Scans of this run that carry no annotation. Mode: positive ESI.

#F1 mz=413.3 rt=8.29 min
| m/z | rel. int. |
|---|---|
| 177.1 | 79 |
| 213.1 | 79 |
| 267.9 | 81 |
| 272.3 | 74 |
| 280.9 | 71 |
| 294.2 | 79 |
| 328.4 | 71 |
| 346.2 | 77 |
| 383.3 | 70 |
| 395.3 | 124 |
| 401.1 | 87 |
| 410.2 | 67 |
| 411.3 | 84 |
| 413.3 | 999 |

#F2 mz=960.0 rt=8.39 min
| m/z | rel. int. |
|---|---|
| 227.0 | 78 |
| 390.3 | 76 |
| 656.3 | 83 |
| 689.2 | 85 |
| 782.0 | 85 |
| 834.7 | 93 |
| 839.3 | 81 |
| 869.3 | 93 |
| 884.2 | 78 |
| 888.7 | 87 |
| 904.7 | 90 |
| 905.2 | 92 |
| 960.0 | 999 |
| 960.1 | 113 |

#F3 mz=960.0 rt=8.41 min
| m/z | rel. int. |
|---|---|
| 226.9 | 118 |
| 630.8 | 73 |
| 804.2 | 78 |
| 840.3 | 77 |
| 851.6 | 64 |
| 864.3 | 76 |
| 864.6 | 64 |
| 869.3 | 64 |
| 880.7 | 64 |
| 887.8 | 60 |
| 894.8 | 62 |
| 915.8 | 73 |
| 960.0 | 999 |
| 960.1 | 68 |

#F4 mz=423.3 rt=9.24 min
| m/z | rel. int. |
|---|---|
| 122.1 | 93 |
| 149.0 | 82 |
| 216.9 | 104 |
| 220.9 | 138 |
| 226.9 | 123 |
| 254.1 | 125 |
| 279.8 | 97 |
| 288.9 | 388 |
| 308.9 | 154 |
| 341.0 | 95 |
| 354.3 | 109 |
| 356.9 | 84 |
| 385.2 | 100 |
| 423.3 | 999 |

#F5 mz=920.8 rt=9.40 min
| m/z | rel. int. |
|---|---|
| 140.1 | 403 |
| 159.0 | 318 |
| 217.1 | 364 |
| 227.0 | 782 |
| 252.7 | 356 |
| 396.9 | 318 |
| 650.7 | 395 |
| 651.4 | 349 |
| 678.0 | 325 |
| 727.1 | 325 |
| 790.0 | 999 |
| 808.0 | 550 |
| 843.7 | 441 |
| 880.6 | 325 |

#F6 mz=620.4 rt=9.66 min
| m/z | rel. int. |
|---|---|
| 159.0 | 37 |
| 227.0 | 73 |
| 263.1 | 49 |
| 283.3 | 39 |
| 311.3 | 41 |
| 348.0 | 39 |
| 508.3 | 46 |
| 523.4 | 40 |
| 588.8 | 39 |
| 605.6 | 42 |
| 617.4 | 135 |
| 618.4 | 43 |
| 620.4 | 999 |
| 620.5 | 58 |

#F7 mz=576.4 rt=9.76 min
| m/z | rel. int. |
|---|---|
| 109.0 | 51 |
| 227.0 | 130 |
| 335.2 | 54 |
| 430.9 | 88 |
| 441.3 | 50 |
| 442.9 | 81 |
| 450.3 | 51 |
| 517.5 | 50 |
| 565.4 | 52 |
| 573.4 | 75 |
| 573.9 | 66 |
| 574.4 | 76 |
| 576.4 | 999 |
| 576.5 | 73 |

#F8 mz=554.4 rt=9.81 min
| m/z | rel. int. |
|---|---|
| 159.0 | 72 |
| 209.0 | 108 |
| 227.0 | 79 |
| 282.9 | 74 |
| 309.3 | 74 |
| 312.9 | 83 |
| 368.3 | 77 |
| 435.9 | 83 |
| 437.2 | 84 |
| 442.3 | 74 |
| 512.4 | 77 |
| 544.4 | 74 |
| 552.6 | 75 |
| 554.4 | 999 |

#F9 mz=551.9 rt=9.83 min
| m/z | rel. int. |
|---|---|
| 237.1 | 588 |
| 311.3 | 661 |
| 334.2 | 602 |
| 344.2 | 646 |
| 402.9 | 999 |
| 435.9 | 588 |
| 443.3 | 617 |
| 464.5 | 588 |
| 510.0 | 735 |
| 543.9 | 691 |
| 544.4 | 588 |
| 551.6 | 676 |
| 551.9 | 705 |
| 551.9 | 676 |

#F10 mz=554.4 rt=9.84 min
| m/z | rel. int. |
|---|---|
| 242.9 | 34 |
| 276.2 | 34 |
| 283.2 | 34 |
| 416.9 | 50 |
| 418.2 | 34 |
| 428.3 | 38 |
| 486.9 | 36 |
| 498.9 | 35 |
| 549.8 | 38 |
| 552.3 | 49 |
| 552.4 | 81 |
| 554.1 | 37 |
| 554.4 | 999 |
| 554.5 | 41 |

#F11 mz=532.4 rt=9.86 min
| m/z | rel. int. |
|---|---|
| 159.0 | 71 |
| 227.0 | 124 |
| 252.8 | 47 |
| 254.1 | 44 |
| 362.9 | 59 |
| 496.3 | 41 |
| 521.4 | 58 |
| 521.9 | 45 |
| 529.3 | 47 |
| 529.4 | 73 |
| 529.9 | 44 |
| 530.5 | 51 |
| 532.1 | 42 |
| 532.4 | 999 |

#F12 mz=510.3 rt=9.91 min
| m/z | rel. int. |
|---|---|
| 91.0 | 74 |
| 159.0 | 71 |
| 219.1 | 71 |
| 227.0 | 119 |
| 329.2 | 85 |
| 372.2 | 63 |
| 442.9 | 71 |
| 443.9 | 66 |
| 471.8 | 65 |
| 507.9 | 90 |
| 508.6 | 97 |
| 508.6 | 192 |
| 510.3 | 999 |
| 510.4 | 68 |

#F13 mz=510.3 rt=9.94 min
| m/z | rel. int. |
|---|---|
| 227.0 | 52 |
| 336.8 | 28 |
| 374.9 | 31 |
| 439.3 | 29 |
| 444.9 | 31 |
| 475.8 | 28 |
| 478.8 | 36 |
| 499.3 | 63 |
| 499.9 | 32 |
| 500.3 | 32 |
| 507.9 | 29 |
| 508.6 | 128 |
| 510.2 | 28 |
| 510.3 | 999 |

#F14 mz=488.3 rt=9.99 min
| m/z | rel. int. |
|---|---|
| 133.0 | 36 |
| 184.9 | 34 |
| 188.6 | 36 |
| 227.0 | 65 |
| 352.9 | 43 |
| 358.8 | 33 |
| 428.8 | 39 |
| 462.2 | 38 |
| 477.3 | 46 |
| 485.3 | 36 |
| 486.3 | 62 |
| 486.4 | 49 |
| 488.3 | 999 |
| 488.5 | 46 |

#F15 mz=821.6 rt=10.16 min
| m/z | rel. int. |
|---|---|
| 71.8 | 101 |
| 107.0 | 92 |
| 227.0 | 303 |
| 362.9 | 145 |
| 430.9 | 114 |
| 458.8 | 80 |
| 498.9 | 78 |
| 544.0 | 82 |
| 618.7 | 82 |
| 726.8 | 80 |
| 765.0 | 85 |
| 812.9 | 78 |
| 818.9 | 87 |
| 821.6 | 999 |

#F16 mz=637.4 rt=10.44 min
| m/z | rel. int. |
|---|---|
| 159.0 | 169 |
| 189.1 | 98 |
| 227.0 | 619 |
| 283.3 | 134 |
| 301.1 | 86 |
| 362.9 | 435 |
| 430.9 | 261 |
| 442.9 | 84 |
| 498.9 | 104 |
| 499.9 | 90 |
| 569.4 | 999 |
| 570.4 | 314 |
| 571.4 | 121 |
| 587.4 | 94 |

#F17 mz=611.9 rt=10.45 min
| m/z | rel. int. |
|---|---|
| 173.2 | 88 |
| 227.0 | 91 |
| 283.3 | 85 |
| 345.1 | 77 |
| 420.4 | 77 |
| 456.8 | 76 |
| 457.3 | 234 |
| 569.4 | 999 |
| 570.4 | 448 |
| 571.4 | 118 |
| 576.9 | 77 |
| 587.4 | 76 |
| 608.9 | 112 |
| 611.9 | 250 |

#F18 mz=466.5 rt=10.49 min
| m/z | rel. int. |
|---|---|
| 117.1 | 27 |
| 142.5 | 30 |
| 210.1 | 27 |
| 226.9 | 37 |
| 243.1 | 33 |
| 260.0 | 31 |
| 269.7 | 27 |
| 281.1 | 30 |
| 330.9 | 28 |
| 354.5 | 31 |
| 362.9 | 31 |
| 466.3 | 39 |
| 466.5 | 999 |
| 466.8 | 47 |

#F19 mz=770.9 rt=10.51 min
| m/z | rel. int. |
|---|---|
| 73.5 | 105 |
| 92.6 | 103 |
| 115.8 | 92 |
| 131.5 | 105 |
| 159.0 | 290 |
| 194.8 | 115 |
| 227.0 | 999 |
| 362.9 | 213 |
| 430.9 | 151 |
| 498.9 | 217 |
| 499.9 | 113 |
| 569.4 | 121 |
| 634.9 | 100 |
| 717.8 | 107 |

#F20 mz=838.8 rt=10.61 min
| m/z | rel. int. |
|---|---|
| 159.0 | 310 |
| 227.0 | 999 |
| 228.0 | 110 |
| 294.9 | 347 |
| 362.9 | 110 |
| 430.9 | 483 |
| 498.9 | 130 |
| 566.9 | 454 |
| 569.4 | 148 |
| 634.9 | 302 |
| 635.9 | 146 |
| 702.9 | 429 |
| 703.9 | 102 |
| 770.8 | 112 |

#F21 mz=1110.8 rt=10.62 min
| m/z | rel. int. |
|---|---|
| 227.0 | 307 |
| 228.0 | 122 |
| 362.9 | 166 |
| 365.9 | 100 |
| 430.9 | 323 |
| 457.2 | 132 |
| 457.3 | 100 |
| 498.9 | 122 |
| 565.5 | 100 |
| 566.9 | 130 |
| 569.4 | 999 |
| 570.4 | 165 |
| 571.4 | 126 |
| 974.8 | 166 |

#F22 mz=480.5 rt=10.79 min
| m/z | rel. int. |
|---|---|
| 172.1 | 114 |
| 227.0 | 104 |
| 236.2 | 89 |
| 295.6 | 83 |
| 315.2 | 100 |
| 329.2 | 83 |
| 346.8 | 81 |
| 365.9 | 81 |
| 378.6 | 100 |
| 440.8 | 100 |
| 441.3 | 999 |
| 442.3 | 369 |
| 480.4 | 85 |
| 480.6 | 506 |

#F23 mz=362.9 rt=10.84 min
| m/z | rel. int. |
|---|---|
| 91.0 | 48 |
| 132.1 | 50 |
| 159.0 | 780 |
| 227.0 | 999 |
| 228.0 | 58 |
| 250.2 | 49 |
| 252.2 | 49 |
| 295.1 | 47 |
| 328.2 | 56 |
| 339.2 | 55 |
| 360.2 | 232 |
| 361.2 | 71 |
| 361.2 | 316 |
| 363.2 | 65 |

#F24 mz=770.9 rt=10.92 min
| m/z | rel. int. |
|---|---|
| 92.1 | 80 |
| 159.0 | 211 |
| 227.0 | 999 |
| 294.9 | 169 |
| 362.9 | 217 |
| 430.9 | 214 |
| 441.3 | 84 |
| 498.9 | 403 |
| 499.9 | 81 |
| 566.9 | 175 |
| 567.9 | 97 |
| 634.9 | 89 |
| 635.9 | 129 |
| 702.8 | 87 |

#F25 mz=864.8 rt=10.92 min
| m/z | rel. int. |
|---|---|
| 227.0 | 279 |
| 245.5 | 86 |
| 325.1 | 99 |
| 362.9 | 102 |
| 388.9 | 140 |
| 441.3 | 910 |
| 442.3 | 999 |
| 443.3 | 671 |
| 445.3 | 91 |
| 449.4 | 86 |
| 566.9 | 91 |
| 592.8 | 104 |
| 723.7 | 91 |
| 861.6 | 156 |

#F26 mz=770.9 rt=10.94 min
| m/z | rel. int. |
|---|---|
| 159.0 | 165 |
| 174.4 | 90 |
| 226.4 | 99 |
| 227.0 | 999 |
| 228.0 | 83 |
| 263.1 | 87 |
| 362.9 | 139 |
| 430.9 | 367 |
| 441.3 | 112 |
| 498.9 | 274 |
| 499.9 | 253 |
| 566.9 | 126 |
| 592.8 | 88 |
| 634.9 | 229 |

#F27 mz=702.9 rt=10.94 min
| m/z | rel. int. |
|---|---|
| 137.9 | 101 |
| 159.0 | 328 |
| 227.0 | 999 |
| 228.0 | 128 |
| 286.3 | 99 |
| 362.9 | 229 |
| 430.9 | 684 |
| 431.9 | 154 |
| 441.3 | 159 |
| 447.0 | 99 |
| 498.9 | 172 |
| 566.9 | 322 |
| 570.4 | 97 |
| 700.0 | 142 |

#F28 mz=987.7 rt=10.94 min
| m/z | rel. int. |
|---|---|
| 159.0 | 93 |
| 226.9 | 145 |
| 311.9 | 57 |
| 362.9 | 82 |
| 430.9 | 101 |
| 441.3 | 999 |
| 442.3 | 336 |
| 442.7 | 53 |
| 443.3 | 73 |
| 449.8 | 52 |
| 479.8 | 51 |
| 569.4 | 502 |
| 570.4 | 157 |
| 787.9 | 54 |

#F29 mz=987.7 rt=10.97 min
| m/z | rel. int. |
|---|---|
| 227.0 | 124 |
| 242.9 | 100 |
| 362.9 | 87 |
| 374.9 | 64 |
| 441.3 | 999 |
| 442.3 | 340 |
| 443.3 | 77 |
| 457.3 | 88 |
| 507.8 | 70 |
| 569.4 | 384 |
| 569.5 | 89 |
| 570.4 | 121 |
| 571.4 | 161 |
| 881.8 | 65 |

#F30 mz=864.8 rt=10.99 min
| m/z | rel. int. |
|---|---|
| 227.0 | 259 |
| 252.9 | 79 |
| 277.5 | 65 |
| 362.9 | 65 |
| 383.7 | 68 |
| 441.3 | 819 |
| 442.3 | 999 |
| 443.3 | 695 |
| 444.3 | 187 |
| 463.9 | 70 |
| 519.9 | 63 |
| 592.8 | 69 |
| 660.8 | 113 |
| 860.6 | 62 |

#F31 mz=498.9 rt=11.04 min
| m/z | rel. int. |
|---|---|
| 159.0 | 99 |
| 227.0 | 999 |
| 228.0 | 44 |
| 294.9 | 50 |
| 318.9 | 30 |
| 320.9 | 41 |
| 362.9 | 187 |
| 388.9 | 37 |
| 430.9 | 87 |
| 441.3 | 33 |
| 495.6 | 114 |
| 496.3 | 61 |
| 496.6 | 44 |
| 499.3 | 68 |

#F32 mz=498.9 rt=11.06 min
| m/z | rel. int. |
|---|---|
| 159.0 | 176 |
| 227.0 | 999 |
| 228.0 | 35 |
| 294.9 | 71 |
| 320.9 | 56 |
| 362.9 | 297 |
| 388.9 | 44 |
| 430.9 | 65 |
| 441.3 | 36 |
| 495.6 | 107 |
| 496.3 | 35 |
| 496.6 | 68 |
| 496.8 | 35 |
| 499.3 | 71 |

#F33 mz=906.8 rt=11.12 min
| m/z | rel. int. |
|---|---|
| 227.0 | 999 |
| 228.0 | 139 |
| 242.9 | 106 |
| 294.0 | 122 |
| 362.9 | 501 |
| 441.3 | 93 |
| 442.3 | 100 |
| 498.9 | 160 |
| 531.7 | 104 |
| 566.9 | 126 |
| 634.9 | 178 |
| 702.9 | 276 |
| 770.8 | 437 |
| 904.6 | 131 |

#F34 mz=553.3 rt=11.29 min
| m/z | rel. int. |
|---|---|
| 250.2 | 93 |
| 254.3 | 147 |
| 282.3 | 147 |
| 352.9 | 100 |
| 377.8 | 93 |
| 441.2 | 147 |
| 442.2 | 102 |
| 497.3 | 999 |
| 498.3 | 437 |
| 499.3 | 175 |
| 518.3 | 91 |
| 550.6 | 153 |
| 551.6 | 147 |
| 553.4 | 151 |

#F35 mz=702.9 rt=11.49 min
| m/z | rel. int. |
|---|---|
| 159.0 | 520 |
| 227.0 | 999 |
| 246.7 | 86 |
| 362.9 | 138 |
| 392.9 | 85 |
| 430.9 | 841 |
| 431.9 | 107 |
| 498.9 | 266 |
| 566.9 | 171 |
| 568.9 | 83 |
| 569.4 | 142 |
| 634.9 | 88 |
| 699.5 | 94 |
| 700.0 | 142 |

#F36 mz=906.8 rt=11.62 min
| m/z | rel. int. |
|---|---|
| 73.1 | 102 |
| 159.0 | 248 |
| 227.0 | 999 |
| 315.9 | 104 |
| 362.9 | 635 |
| 363.0 | 104 |
| 430.9 | 348 |
| 494.6 | 135 |
| 498.9 | 191 |
| 566.9 | 133 |
| 634.9 | 337 |
| 702.9 | 239 |
| 770.8 | 244 |
| 782.6 | 104 |

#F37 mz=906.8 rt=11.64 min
| m/z | rel. int. |
|---|---|
| 108.6 | 109 |
| 159.0 | 131 |
| 177.6 | 115 |
| 227.0 | 999 |
| 294.9 | 166 |
| 362.9 | 218 |
| 430.9 | 202 |
| 498.9 | 200 |
| 566.9 | 154 |
| 634.9 | 200 |
| 648.9 | 117 |
| 702.9 | 133 |
| 703.9 | 142 |
| 770.9 | 311 |

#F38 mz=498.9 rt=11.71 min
| m/z | rel. int. |
|---|---|
| 159.0 | 131 |
| 227.0 | 999 |
| 228.0 | 53 |
| 294.9 | 46 |
| 362.9 | 226 |
| 430.9 | 67 |
| 494.6 | 131 |
| 495.6 | 170 |
| 496.3 | 48 |
| 496.6 | 85 |
| 496.8 | 39 |

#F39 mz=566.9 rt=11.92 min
| m/z | rel. int. |
|---|---|
| 159.0 | 622 |
| 227.0 | 999 |
| 228.0 | 186 |
| 284.3 | 126 |
| 294.9 | 314 |
| 362.9 | 748 |
| 363.9 | 152 |
| 430.9 | 518 |
| 431.9 | 113 |
| 432.9 | 121 |
| 457.2 | 113 |
| 564.6 | 249 |
| 565.3 | 108 |
| 566.6 | 141 |

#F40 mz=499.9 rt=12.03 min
| m/z | rel. int. |
|---|---|
| 159.0 | 346 |
| 160.0 | 108 |
| 222.6 | 75 |
| 227.0 | 999 |
| 229.0 | 66 |
| 254.3 | 74 |
| 269.0 | 68 |
| 294.9 | 173 |
| 362.9 | 262 |
| 433.0 | 68 |
| 455.8 | 88 |
| 496.6 | 126 |
| 497.3 | 68 |
| 498.4 | 104 |

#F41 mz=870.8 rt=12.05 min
| m/z | rel. int. |
|---|---|
| 159.0 | 180 |
| 227.0 | 999 |
| 329.2 | 100 |
| 352.9 | 126 |
| 362.9 | 461 |
| 385.7 | 98 |
| 430.9 | 272 |
| 498.9 | 132 |
| 566.9 | 338 |
| 567.9 | 132 |
| 592.3 | 112 |
| 593.3 | 296 |
| 635.9 | 122 |
| 867.6 | 152 |

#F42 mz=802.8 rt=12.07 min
| m/z | rel. int. |
|---|---|
| 159.0 | 446 |
| 175.8 | 117 |
| 188.1 | 92 |
| 227.0 | 999 |
| 294.9 | 94 |
| 295.9 | 94 |
| 316.1 | 102 |
| 362.9 | 149 |
| 399.2 | 98 |
| 430.9 | 416 |
| 498.9 | 256 |
| 566.9 | 188 |
| 702.9 | 143 |
| 800.6 | 96 |

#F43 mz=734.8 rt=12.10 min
| m/z | rel. int. |
|---|---|
| 126.7 | 103 |
| 159.0 | 522 |
| 213.9 | 129 |
| 227.0 | 999 |
| 228.0 | 99 |
| 311.1 | 99 |
| 362.9 | 308 |
| 430.9 | 340 |
| 431.9 | 99 |
| 462.7 | 103 |
| 498.9 | 179 |
| 611.4 | 101 |
| 632.7 | 103 |
| 735.0 | 113 |

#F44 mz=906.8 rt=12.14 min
| m/z | rel. int. |
|---|---|
| 159.0 | 205 |
| 227.0 | 999 |
| 294.9 | 124 |
| 362.9 | 131 |
| 430.9 | 289 |
| 491.3 | 87 |
| 498.9 | 205 |
| 566.9 | 318 |
| 634.9 | 296 |
| 702.9 | 261 |
| 770.9 | 310 |
| 793.9 | 89 |
| 814.9 | 93 |
| 838.8 | 102 |

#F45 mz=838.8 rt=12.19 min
| m/z | rel. int. |
|---|---|
| 159.0 | 256 |
| 227.0 | 999 |
| 228.0 | 74 |
| 362.9 | 197 |
| 364.9 | 83 |
| 430.9 | 462 |
| 498.9 | 100 |
| 566.9 | 457 |
| 567.9 | 63 |
| 634.9 | 260 |
| 702.9 | 544 |
| 703.9 | 75 |
| 770.9 | 137 |
| 838.8 | 78 |

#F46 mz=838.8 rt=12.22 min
| m/z | rel. int. |
|---|---|
| 120.1 | 86 |
| 133.1 | 93 |
| 159.0 | 195 |
| 227.0 | 999 |
| 294.9 | 159 |
| 362.9 | 461 |
| 430.9 | 255 |
| 498.9 | 183 |
| 566.9 | 347 |
| 567.9 | 106 |
| 634.9 | 219 |
| 702.9 | 299 |
| 703.9 | 88 |
| 770.9 | 114 |

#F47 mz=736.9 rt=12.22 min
| m/z | rel. int. |
|---|---|
| 94.2 | 135 |
| 159.0 | 112 |
| 187.4 | 121 |
| 227.0 | 999 |
| 229.0 | 119 |
| 294.9 | 171 |
| 362.9 | 534 |
| 363.9 | 119 |
| 430.9 | 413 |
| 498.9 | 278 |
| 566.9 | 116 |
| 699.5 | 110 |
| 702.9 | 173 |
| 736.5 | 169 |

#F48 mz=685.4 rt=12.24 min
| m/z | rel. int. |
|---|---|
| 685.4 | 7 |
| 685.4 | 999 |

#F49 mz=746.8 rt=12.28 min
| m/z | rel. int. |
|---|---|
| 159.0 | 51 |
| 166.9 | 37 |
| 441.3 | 42 |
| 478.9 | 36 |
| 520.2 | 35 |
| 599.9 | 35 |
| 686.5 | 42 |
| 693.4 | 105 |
| 694.4 | 39 |
| 709.4 | 999 |
| 710.4 | 316 |
| 711.4 | 175 |
| 746.6 | 45 |
| 746.8 | 113 |

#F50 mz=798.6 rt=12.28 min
| m/z | rel. int. |
|---|---|
| 59.9 | 116 |
| 67.1 | 143 |
| 69.5 | 116 |
| 136.1 | 999 |
| 137.1 | 183 |
| 139.1 | 126 |
| 159.0 | 137 |
| 227.0 | 442 |
| 301.2 | 109 |
| 359.2 | 126 |
| 362.9 | 212 |
| 430.9 | 372 |
| 498.9 | 143 |
| 685.4 | 128 |

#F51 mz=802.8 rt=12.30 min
| m/z | rel. int. |
|---|---|
| 136.1 | 234 |
| 146.1 | 536 |
| 159.0 | 229 |
| 200.0 | 99 |
| 227.0 | 999 |
| 269.0 | 95 |
| 362.9 | 329 |
| 430.9 | 357 |
| 469.6 | 97 |
| 474.3 | 102 |
| 498.9 | 359 |
| 566.9 | 99 |
| 634.9 | 176 |
| 770.9 | 123 |

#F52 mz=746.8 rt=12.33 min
| m/z | rel. int. |
|---|---|
| 201.0 | 93 |
| 226.9 | 246 |
| 292.9 | 71 |
| 472.9 | 97 |
| 483.4 | 79 |
| 527.6 | 75 |
| 634.9 | 90 |
| 693.3 | 82 |
| 709.4 | 999 |
| 709.7 | 76 |
| 710.4 | 478 |
| 711.4 | 222 |
| 744.5 | 82 |
| 746.8 | 314 |

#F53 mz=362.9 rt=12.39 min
| m/z | rel. int. |
|---|---|
| 91.0 | 31 |
| 158.9 | 31 |
| 159.0 | 660 |
| 198.5 | 30 |
| 221.0 | 33 |
| 227.0 | 999 |
| 228.0 | 59 |
| 229.0 | 43 |
| 360.2 | 135 |
| 361.2 | 34 |
| 361.2 | 133 |
| 363.2 | 39 |
| 363.2 | 80 |

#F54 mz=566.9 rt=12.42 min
| m/z | rel. int. |
|---|---|
| 151.0 | 62 |
| 159.0 | 466 |
| 227.0 | 999 |
| 294.9 | 226 |
| 298.9 | 87 |
| 362.9 | 739 |
| 365.0 | 59 |
| 378.2 | 66 |
| 430.9 | 461 |
| 431.9 | 62 |
| 432.9 | 59 |
| 507.0 | 59 |
| 546.6 | 64 |
| 564.6 | 78 |

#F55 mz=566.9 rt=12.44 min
| m/z | rel. int. |
|---|---|
| 96.1 | 82 |
| 147.1 | 80 |
| 159.0 | 348 |
| 227.0 | 999 |
| 278.2 | 90 |
| 294.9 | 226 |
| 362.9 | 658 |
| 363.9 | 114 |
| 376.4 | 92 |
| 430.9 | 468 |
| 431.9 | 102 |
| 435.2 | 81 |
| 521.6 | 122 |
| 523.6 | 102 |

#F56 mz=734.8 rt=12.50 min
| m/z | rel. int. |
|---|---|
| 159.0 | 261 |
| 226.8 | 89 |
| 227.0 | 999 |
| 319.5 | 112 |
| 334.5 | 92 |
| 362.9 | 388 |
| 428.2 | 96 |
| 430.9 | 578 |
| 452.2 | 92 |
| 566.9 | 105 |
| 634.9 | 116 |
| 702.9 | 101 |
| 732.7 | 92 |
| 732.8 | 98 |

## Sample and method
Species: Cyanobacteria
Acquired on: maXis
Preparation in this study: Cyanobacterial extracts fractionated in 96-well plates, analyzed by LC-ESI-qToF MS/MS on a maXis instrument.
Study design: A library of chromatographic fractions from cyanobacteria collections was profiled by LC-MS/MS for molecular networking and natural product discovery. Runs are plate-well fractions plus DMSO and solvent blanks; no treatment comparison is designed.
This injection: method: LC-ESI-qToF MS/MS, maXis
Data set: Cyanobacteria
